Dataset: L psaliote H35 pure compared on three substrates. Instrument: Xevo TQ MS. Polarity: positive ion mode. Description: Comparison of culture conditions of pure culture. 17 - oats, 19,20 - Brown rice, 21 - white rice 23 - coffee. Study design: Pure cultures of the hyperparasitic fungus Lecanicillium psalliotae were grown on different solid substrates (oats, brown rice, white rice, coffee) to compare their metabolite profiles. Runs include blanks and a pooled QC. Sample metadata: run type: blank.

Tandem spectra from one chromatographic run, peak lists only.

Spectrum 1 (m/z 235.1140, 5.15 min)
57.070   6, 122.934   9, 123.044   4, 149.017   71
150.021   5, 165.013   7, 179.106   77, 179.944   5
180.102   5, 180.117   7, 193.008   100, 194.010   11
194.953   9, 195.930   35, 197.929   5, 211.020   6

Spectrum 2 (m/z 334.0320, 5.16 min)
149.019   8, 161.921   9, 193.004   12, 221.893   8
251.848   13, 253.916   10, 256.973   8, 264.999   33
265.022   7, 267.010   40, 276.993   7, 279.015   66
280.024   31, 281.008   9, 292.082   21, 293.035   100
294.039   9, 295.039   56, 295.056   26, 296.072   16
297.042   17, 310.108   26

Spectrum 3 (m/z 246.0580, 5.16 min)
140.956   7, 146.893   5, 165.015   22, 165.954   9
167.856   6, 185.074   8, 187.096   12, 188.907   28
190.942   9, 205.071   7, 206.005   20, 206.040   6
206.137   9, 206.909   7, 207.027   100, 208.006   5
208.026   5, 209.019   7, 209.034   6, 225.034   6
227.085   5, 240.938   5

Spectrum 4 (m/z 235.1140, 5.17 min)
107.968   7, 108.961   5, 113.942   13, 122.935   6
137.927   7, 152.906   5, 154.967   25, 156.976   7
165.013   13, 179.095   7, 179.107   31, 189.087   5
193.007   7, 193.019   16, 194.953   29, 195.931   100
195.962   5, 196.941   9, 197.038   5, 197.925   20
201.031   6, 213.940   7

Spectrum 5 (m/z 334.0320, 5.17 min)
163.000   29, 172.864   89, 193.179   31, 206.922   37
213.054   27, 217.861   46, 219.860   29, 232.978   65
252.929   100, 253.842   29, 255.123   27, 264.998   32
267.016   64, 274.004   42, 275.013   34, 279.014   31
280.881   43, 293.070   26, 295.040   30, 295.054   32
296.045   32, 300.871   37

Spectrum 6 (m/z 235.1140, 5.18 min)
93.964   10, 94.942   9, 111.987   7, 113.935   5
114.947   12, 122.931   14, 132.959   5, 132.970   6
150.967   8, 155.973   7, 155.985   4, 176.958   13
180.112   4, 193.002   19, 194.955   24, 195.933   100
196.047   7, 197.008   6, 197.039   6, 197.931   42
235.117   11

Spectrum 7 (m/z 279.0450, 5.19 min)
54.052   18, 60.929   6, 66.880   9, 131.849   8
138.096   13, 154.898   6, 155.921   6, 166.130   7
171.865   6, 172.865   10, 193.924   8, 195.912   7
200.854   10, 201.046   100, 202.045   7, 202.057   12
211.897   6, 213.888   25, 218.946   6, 223.874   6
241.882   13, 254.266   7

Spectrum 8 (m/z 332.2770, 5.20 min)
128.141   29, 140.069   13, 163.993   41, 172.861   58
183.002   13, 189.018   12, 196.934   21, 206.993   15
208.922   17, 211.879   13, 230.869   32, 234.881   17
235.018   50, 248.864   16, 249.830   36, 252.816   18
252.831   16, 284.298   100, 291.041   39, 291.078   20
313.068   14, 325.296   21

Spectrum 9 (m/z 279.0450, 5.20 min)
133.924   6, 151.924   14, 166.949   10, 184.021   5
190.873   10, 193.052   7, 195.909   6, 196.913   5
197.905   5, 200.854   27, 201.036   31, 201.047   100
201.183   6, 202.045   8, 211.890   7, 213.890   49
217.938   9, 219.056   7, 236.171   10, 241.106   7
241.883   20, 260.108   8

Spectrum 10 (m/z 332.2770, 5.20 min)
88.075   33, 172.862   100, 177.003   41, 187.858   35
190.916   54, 191.917   33, 204.954   52, 208.920   46
231.863   48, 233.924   40, 234.926   37, 250.849   32
252.836   45, 253.872   40, 270.846   33, 277.027   35
284.291   82, 284.303   94, 285.302   37, 293.087   44
293.180   36, 298.906   61

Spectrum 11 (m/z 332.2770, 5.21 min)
122.081   48, 169.003   39, 173.866   42, 176.957   46
190.916   28, 211.049   29, 215.867   51, 216.855   27
217.863   41, 249.024   30, 249.840   57, 249.877   29
250.869   26, 250.955   27, 251.076   78, 252.827   100
253.067   24, 253.083   42, 284.296   80, 292.135   76
295.054   98, 317.123   26

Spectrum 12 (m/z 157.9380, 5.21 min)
105.068   61, 117.042   44, 117.056   39, 119.963   47
120.033   100, 131.065   44

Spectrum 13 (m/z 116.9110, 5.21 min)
115.047   46, 115.056   100

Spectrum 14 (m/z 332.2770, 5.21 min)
133.102   47, 158.938   100, 172.862   97, 186.860   40
188.876   55, 204.958   77, 207.981   51, 213.868   56
235.007   67, 242.897   57, 246.997   67, 248.859   52
249.066   41, 249.870   39, 250.956   36, 252.851   38
256.950   44, 268.155   77, 284.290   63, 291.970   70
293.124   40, 293.174   49

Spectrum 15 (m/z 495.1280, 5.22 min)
69.959   16, 100.006   9, 140.940   18, 174.828   11
227.868   17, 236.017   13, 261.047   9, 263.203   10
284.945   14, 287.009   11, 302.305   13, 321.025   20
342.140   12, 389.824   12, 412.126   20, 412.197   11
413.119   15, 426.439   11, 430.193   16, 432.130   15
454.187   13, 495.130   100

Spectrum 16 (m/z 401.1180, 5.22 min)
118.087   25, 159.960   34, 191.172   19, 213.867   42
239.924   29, 249.059   44, 254.965   21, 261.862   25
262.032   18, 264.893   18, 290.788   47, 306.971   26
314.988   19, 318.862   20, 319.826   25, 321.077   100
323.009   25, 330.294   35, 331.913   34, 342.184   20
355.129   21, 359.137   35

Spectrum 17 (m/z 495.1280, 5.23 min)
89.061   24, 193.059   16, 233.003   19, 252.193   13
337.054   19, 352.160   15, 358.783   15, 358.911   14
365.896   19, 366.094   28, 367.094   14, 375.098   15
392.228   15, 412.121   23, 413.099   15, 413.132   34
428.226   59, 439.088   22, 456.349   19, 472.208   18
478.758   14, 495.125   100

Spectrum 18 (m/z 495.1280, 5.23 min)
149.132   29, 173.081   33, 220.063   21, 300.796   21
306.123   38, 327.206   20, 330.867   25, 339.048   26
355.057   19, 371.087   24, 395.182   25, 412.122   36
412.183   39, 413.124   21, 418.320   36, 423.789   22
452.332   20, 453.122   22, 470.233   31, 476.178   26
478.332   21, 495.121   100

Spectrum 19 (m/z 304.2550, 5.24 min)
63.980   48, 123.854   33, 131.890   40, 137.084   34
145.018   61, 156.043   33, 156.896   43, 163.986   33
173.870   36, 174.903   33, 182.840   38, 184.885   77
206.917   70, 212.238   100, 223.864   81, 223.941   47
224.853   65, 232.129   39, 237.273   52, 245.985   42
263.093   37, 270.698   45

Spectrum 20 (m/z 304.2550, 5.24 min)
140.960   33, 144.873   27, 144.979   32, 148.107   49
156.892   54, 172.862   100, 179.989   52, 182.845   26
182.892   37, 184.878   26, 184.888   73, 188.010   28
204.906   26, 212.240   66, 217.866   39, 218.983   50
223.114   27, 223.865   39, 223.906   27, 248.958   34
264.191   26, 265.163   34

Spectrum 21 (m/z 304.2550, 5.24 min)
88.019   16, 98.060   21, 135.047   22, 147.123   19
151.920   19, 156.889   27, 166.057   21, 172.862   50
174.910   27, 177.876   20, 181.971   17, 184.879   21
184.892   19, 184.988   45, 188.938   20, 212.235   100
213.242   32, 220.840   17, 221.861   20, 223.870   60
259.080   18, 262.075   18

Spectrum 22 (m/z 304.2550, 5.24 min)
56.047   100, 133.911   19, 156.886   24, 170.928   19
172.860   19, 173.871   42, 177.967   52, 182.907   19
184.884   60, 188.907   21, 201.129   19, 210.910   20
212.233   52, 216.862   20, 217.865   38, 219.000   20
221.903   29, 222.002   20, 222.153   18, 223.861   83
225.899   19, 286.180   32

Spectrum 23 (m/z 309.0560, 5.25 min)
129.068   36, 135.053   54, 142.960   56, 156.891   54
157.062   32, 157.889   37, 166.812   50, 184.886   40
185.015   38, 185.887   33, 193.049   60, 194.912   33
194.985   38, 211.867   33, 229.114   60, 230.864   60
230.913   37, 241.893   39, 250.912   35, 265.009   38
265.070   100, 271.110   33

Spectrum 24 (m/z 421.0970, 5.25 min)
87.043   25, 126.068   20, 133.098   24, 221.959   33
269.853   71, 274.979   21, 279.029   27, 293.897   25
294.681   29, 299.966   21, 309.193   25, 311.772   23
320.851   32, 332.317   35, 379.237   21, 380.151   21
380.256   24, 382.253   42, 382.400   26, 383.257   20
391.997   35, 421.099   100

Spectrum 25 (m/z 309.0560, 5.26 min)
87.004   58, 124.049   28, 133.979   28, 149.022   39
156.890   63, 168.880   32, 183.012   33, 184.864   74
184.885   99, 185.020   36, 185.877   38, 193.046   36
201.963   28, 227.881   47, 241.881   47, 247.089   27
250.899   28, 257.092   100, 265.066   35, 268.206   35
268.320   66, 270.282   36

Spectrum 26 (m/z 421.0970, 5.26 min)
109.101   32, 133.091   30, 155.001   40, 208.891   45
210.191   43, 241.073   50, 260.829   32, 290.836   30
298.804   37, 306.731   42, 309.318   100, 312.835   34
315.844   43, 316.923   47, 323.909   49, 331.884   32
340.958   59, 350.117   36, 378.993   51, 379.021   48
406.323   46, 413.913   72

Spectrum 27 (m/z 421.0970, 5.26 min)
203.937   35, 210.189   74, 227.059   41, 233.180   58
240.046   36, 247.994   100, 250.146   51, 260.826   52
260.842   61, 266.968   61, 293.798   42, 298.855   50
310.002   48, 317.900   36, 317.938   83, 327.326   55
333.872   42, 346.827   37, 364.941   49, 377.033   45
381.119   36, 390.244   39

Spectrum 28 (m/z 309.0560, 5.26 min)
143.114   15, 156.889   32, 165.887   17, 166.003   77
182.080   15, 184.889   100, 185.878   58, 193.051   37
196.230   15, 198.919   13, 225.873   15, 229.103   22
229.853   32, 229.872   19, 230.872   16, 251.966   21
265.076   42, 267.018   14, 268.109   15, 269.100   19
271.140   16, 291.193   17

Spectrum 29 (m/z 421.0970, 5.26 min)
150.137   43, 168.979   80, 194.929   31, 224.823   28
229.827   52, 234.924   30, 253.866   26, 259.847   28
267.846   28, 269.016   72, 294.223   37, 296.830   28
301.806   31, 307.836   27, 322.834   26, 341.899   42
342.789   38, 347.004   100, 352.033   46, 359.042   28
377.091   39, 402.973   25

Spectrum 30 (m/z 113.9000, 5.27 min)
51.452   30, 52.318   28, 52.349   67, 54.270   22
55.169   19, 59.326   23, 61.265   100, 64.960   47
66.177   21, 67.041   19, 79.916   45, 81.267   37
95.241   50, 105.158   25, 105.415   21, 107.617   19

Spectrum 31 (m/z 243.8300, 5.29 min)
96.873   33, 129.927   46, 155.071   19, 161.915   31
162.975   91, 163.080   29, 163.146   70, 164.916   25
165.907   20, 173.080   100, 187.916   21, 188.908   21
199.099   39, 203.014   29, 206.103   27, 206.199   62
206.926   29, 225.086   21, 226.074   21, 226.092   24
229.932   20, 242.290   31

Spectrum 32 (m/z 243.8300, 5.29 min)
58.075   64, 112.960   47, 130.166   53, 132.912   58
148.084   69, 149.093   75, 158.947   61, 161.992   53
165.020   58, 168.877   58, 186.913   75, 187.151   100
188.900   86, 201.935   50, 205.087   56, 205.922   56
206.013   56, 206.088   69, 228.120   83, 231.919   53
242.276   72, 242.290   100

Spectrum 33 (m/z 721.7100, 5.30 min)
164.075   58, 180.025   49, 197.936   31, 268.013   37
277.242   42, 380.323   33, 404.270   41, 413.212   41
421.174   66, 448.468   39, 451.971   50, 455.082   65
469.864   39, 541.239   41, 541.847   46, 542.876   31
563.715   39, 570.701   35, 576.010   100, 616.883   54
628.980   34, 639.047   39

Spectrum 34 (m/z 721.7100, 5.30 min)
280.215   24, 313.256   22, 365.995   30, 380.296   41
380.319   100, 398.333   41, 410.382   62, 464.288   24
473.832   30, 475.969   30, 506.443   41, 531.177   30
538.944   23, 539.611   28, 557.539   23, 557.731   25
560.008   27, 567.162   43, 576.981   24, 635.005   24
665.291   49, 696.063   37

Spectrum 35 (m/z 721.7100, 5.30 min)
135.124   49, 221.139   37, 326.201   25, 350.030   21
380.322   100, 381.315   27, 388.890   34, 439.386   25
455.314   21, 483.172   19, 509.439   29, 519.892   45
522.276   28, 524.575   20, 537.608   49, 553.126   18
555.555   21, 585.351   73, 592.378   21, 594.610   41
601.951   39, 684.331   23

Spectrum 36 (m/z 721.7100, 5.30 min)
134.061   35, 162.097   39, 267.183   26, 380.316   100
403.995   33, 430.253   32, 439.394   61, 488.817   22
489.115   23, 531.698   40, 534.904   23, 538.834   32
545.261   39, 559.706   76, 564.839   26, 573.628   24
573.727   27, 579.562   37, 678.408   36, 691.309   22
694.449   37, 721.716   29

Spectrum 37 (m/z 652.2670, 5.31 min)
87.044   10, 149.028   7, 193.051   24, 265.073   9
309.098   100, 310.098   21, 429.110   22, 429.128   12
430.127   7, 469.842   9, 470.044   7, 473.137   85
473.347   6, 474.138   13, 474.160   13, 475.148   7
501.146   9, 502.987   6, 533.195   8, 545.165   48
580.685   6, 593.819   9

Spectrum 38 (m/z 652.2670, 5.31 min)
149.022   8, 184.075   4, 237.086   6, 265.078   9
309.098   100, 310.101   13, 428.778   7, 429.119   14
430.128   6, 459.996   6, 473.125   14, 473.146   59
474.152   21, 475.157   4, 501.139   10, 502.144   5
545.146   6, 545.169   22, 546.166   14, 550.856   7

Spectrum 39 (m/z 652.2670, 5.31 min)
193.052   6, 265.067   8, 309.097   100, 385.075   5
413.126   4, 429.115   17, 430.109   10, 430.127   6
473.144   74, 474.145   16, 474.171   6, 475.142   6
501.136   16, 532.749   5, 545.168   25, 546.164   22

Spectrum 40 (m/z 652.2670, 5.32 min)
73.034   5, 149.024   4, 193.047   5, 265.070   10
266.066   4, 309.099   100, 310.100   12, 385.087   7
413.116   6, 429.112   26, 430.124   7, 473.145   82
474.119   5, 474.147   13, 493.809   5, 501.141   8
518.068   7, 534.805   7, 545.167   33, 546.168   10
578.113   5, 629.326   4

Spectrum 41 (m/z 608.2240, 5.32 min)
89.060   19, 133.091   14, 179.128   16, 183.119   13
221.086   17, 265.074   100, 266.999   14, 281.028   16
309.098   79, 339.040   11, 355.070   47, 355.084   46
356.069   19, 357.065   12, 400.987   22, 429.116   56
458.181   17, 473.154   22, 489.095   17, 501.135   29
501.164   17, 502.145   22

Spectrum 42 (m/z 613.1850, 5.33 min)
155.067   15, 155.866   16, 156.085   20, 161.043   11
221.085   12, 246.972   12, 344.206   13, 356.070   15
357.072   20, 413.061   25, 428.031   23, 434.347   11
434.396   16, 437.437   15, 445.861   23, 469.029   12
477.214   21, 530.638   12, 541.132   24, 545.166   100
546.308   13, 607.644   15

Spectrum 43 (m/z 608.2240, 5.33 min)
87.042   15, 149.025   37, 193.052   39, 221.082   20
265.069   100, 266.997   53, 268.005   30, 277.992   18
281.053   41, 309.104   95, 326.965   21, 355.066   93
356.071   41, 364.982   26, 383.136   18, 415.026   40
420.950   17, 429.123   60, 430.105   20, 473.141   73
501.142   62, 525.027   25

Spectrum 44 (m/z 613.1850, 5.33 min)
175.095   68, 222.086   31, 268.999   29, 281.049   64
283.049   29, 341.847   44, 356.080   85, 357.065   29
358.072   31, 365.803   46, 376.856   30, 386.708   29
438.027   35, 443.526   31, 462.965   28, 485.699   35
492.779   27, 512.788   38, 534.361   32, 541.131   66
545.167   100, 547.175   56

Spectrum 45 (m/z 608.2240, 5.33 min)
89.060   15, 149.018   15, 177.111   10, 188.905   12
193.052   11, 221.084   15, 265.072   28, 267.004   13
282.055   8, 287.155   8, 309.100   25, 355.067   100
356.805   12, 400.986   10, 401.288   8, 401.984   11
415.039   9, 429.111   18, 501.138   18, 511.026   8
526.866   12, 549.881   10

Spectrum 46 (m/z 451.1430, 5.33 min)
193.054   40, 270.113   100, 270.266   40, 277.200   36
279.800   32, 284.789   63, 288.819   79, 305.842   50
309.760   47, 316.936   59, 318.302   37, 322.886   32
332.029   54, 340.265   32, 343.764   36, 370.885   32
372.925   42, 409.136   64, 410.181   42, 413.245   46
413.263   46, 431.912   35

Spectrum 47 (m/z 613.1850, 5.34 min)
155.067   62, 175.137   31, 211.129   79, 267.003   71
269.000   39, 289.127   36, 309.095   35, 322.089   39
355.082   95, 357.074   100, 367.901   33, 462.710   47
463.135   31, 474.714   57, 487.775   34, 489.658   43
509.578   45, 524.702   37, 532.038   59, 545.167   98
546.183   44, 568.198   31

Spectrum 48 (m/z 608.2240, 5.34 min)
89.060   20, 133.089   13, 193.047   26, 221.082   52
222.089   16, 265.073   19, 267.004   40, 309.094   68
355.059   56, 355.076   100, 357.072   14, 400.979   16
402.293   20, 429.113   40, 473.143   38, 483.037   11
491.709   15, 501.131   25, 502.136   12, 524.979   11
546.128   12, 580.526   16

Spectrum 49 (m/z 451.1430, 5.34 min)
155.067   36, 156.072   22, 182.038   20, 222.048   22
238.920   21, 270.005   17, 281.096   25, 281.784   18
282.062   67, 282.760   18, 283.921   44, 287.793   19
291.138   23, 291.960   19, 296.164   24, 303.937   21
306.125   46, 309.776   18, 339.070   51, 366.707   18
369.134   71, 413.267   100

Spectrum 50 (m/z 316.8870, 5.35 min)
112.134   36, 137.964   27, 146.866   21, 153.960   41
154.973   21, 155.073   22, 161.919   45, 172.860   32
186.923   24, 188.913   24, 189.910   28, 190.907   53
201.913   36, 208.927   41, 233.857   24, 234.914   48
236.911   100, 237.071   21, 242.095   20, 247.928   19
277.068   18, 279.094   18

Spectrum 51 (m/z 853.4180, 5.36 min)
259.135   35, 361.032   36, 518.147   29, 520.220   50
544.746   30, 546.141   35, 573.379   100, 574.231   31
579.067   64, 579.647   56, 583.193   32, 585.567   61
586.051   45, 617.511   47, 649.835   32, 675.884   47
685.252   39, 689.345   43, 771.817   32, 841.256   69
841.445   56, 849.373   45

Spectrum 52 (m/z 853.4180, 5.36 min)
410.477   56, 429.135   33, 454.181   26, 472.856   37
484.904   27, 507.252   31, 597.614   27, 599.686   59
605.844   37, 606.411   42, 625.517   27, 630.841   31
647.918   43, 666.059   26, 687.389   27, 693.247   44
702.377   38, 704.781   100, 743.814   39, 804.208   34
836.227   46, 851.378   33

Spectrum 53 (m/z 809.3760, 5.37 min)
111.860   26, 118.900   24, 153.186   23, 198.770   24
253.009   26, 253.991   61, 260.303   24, 288.847   37
292.904   31, 297.951   24, 358.946   42, 393.706   45
521.158   64, 525.700   29, 552.250   49, 553.572   54
561.106   47, 588.577   20, 679.139   28, 737.264   60
763.278   100, 764.280   24

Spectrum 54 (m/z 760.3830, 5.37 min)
111.045   21, 149.024   25, 155.067   21, 155.077   22
221.048   12, 245.096   16, 245.111   12, 265.073   71
266.075   21, 289.131   26, 309.097   72, 437.147   12
461.213   17, 481.170   100, 482.182   31, 523.852   12
525.189   17, 525.210   16, 564.193   12, 571.166   15
592.910   15, 653.240   10

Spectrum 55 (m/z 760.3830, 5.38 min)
149.025   18, 155.072   67, 193.049   64, 245.097   39
265.067   100, 266.075   15, 281.105   35, 289.130   54
309.095   94, 409.153   28, 437.145   20, 438.248   13
481.158   43, 481.183   64, 482.183   34, 525.190   34
532.301   15, 600.757   27, 644.927   13, 653.242   13
654.240   16, 748.575   17

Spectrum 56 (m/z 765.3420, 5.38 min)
84.055   25, 97.068   11, 210.007   14, 285.089   11
309.098   13, 412.862   15, 477.132   17, 484.188   15
497.515   21, 520.434   13, 521.132   19, 521.165   39
522.159   15, 547.181   16, 666.250   13, 686.009   12
716.848   13, 717.926   12, 719.224   32, 719.257   100
720.258   31, 723.574   26

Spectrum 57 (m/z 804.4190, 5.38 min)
73.028   28, 155.072   50, 193.053   22, 217.108   27
245.094   50, 255.048   21, 265.070   47, 281.107   22
289.131   29, 309.085   95, 309.100   100, 310.090   25
371.139   58, 409.155   27, 435.155   27, 440.773   18
481.166   43, 481.191   22, 500.451   35, 525.189   26
568.773   23, 700.285   22

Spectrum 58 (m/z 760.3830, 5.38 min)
155.071   35, 173.083   10, 245.104   29, 265.070   100
281.053   14, 289.128   33, 309.098   57, 343.018   20
379.198   9, 409.150   17, 437.137   23, 457.022   12
461.193   18, 481.165   68, 482.169   24, 483.165   13
503.245   9, 525.203   21, 536.101   18, 560.522   11
592.197   13, 740.755   24

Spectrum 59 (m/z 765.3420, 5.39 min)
155.066   9, 263.246   15, 335.054   11, 380.173   10
439.872   19, 454.450   17, 477.155   9, 486.160   34
521.163   23, 523.168   8, 523.455   25, 527.220   44
566.740   9, 602.884   27, 646.774   8, 662.762   8
668.476   8, 681.363   18, 719.250   100, 719.279   27
720.259   19, 721.256   15

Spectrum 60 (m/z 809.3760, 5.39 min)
70.065   33, 219.139   23, 296.132   32, 415.262   23
460.409   49, 527.212   37, 537.492   23, 542.589   44
547.173   30, 598.750   23, 603.699   51, 623.221   23
636.068   29, 643.717   28, 671.603   34, 688.106   27
699.893   42, 726.205   31, 763.271   100, 763.307   29
764.271   45, 780.939   27

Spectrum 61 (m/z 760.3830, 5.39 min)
149.026   13, 193.038   34, 193.052   14, 265.071   70
282.054   25, 289.131   44, 309.094   100, 310.096   29
409.143   15, 462.943   23, 478.753   14, 481.166   86
496.253   14, 514.127   18, 531.739   19, 545.071   17
550.181   14, 590.826   29, 601.898   18, 613.616   26
643.992   14, 744.958   21

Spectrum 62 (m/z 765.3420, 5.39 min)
89.058   34, 169.030   66, 296.005   38, 309.101   49
309.248   28, 358.032   31, 473.060   43, 495.084   46
522.172   32, 524.673   70, 527.251   33, 527.307   33
534.226   45, 534.862   67, 552.555   74, 559.555   54
574.608   88, 657.806   36, 659.561   68, 685.274   26
719.254   92, 720.223   100

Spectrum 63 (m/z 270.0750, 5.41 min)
101.971   24, 137.961   100, 153.866   32, 153.974   25
155.978   23, 157.175   24, 160.908   30, 181.878   20
184.863   18, 189.917   27, 190.921   50, 190.947   16
197.014   23, 208.174   28, 210.996   17, 211.056   42
225.870   75, 226.862   42, 228.974   25, 231.895   17
258.926   21, 266.894   20
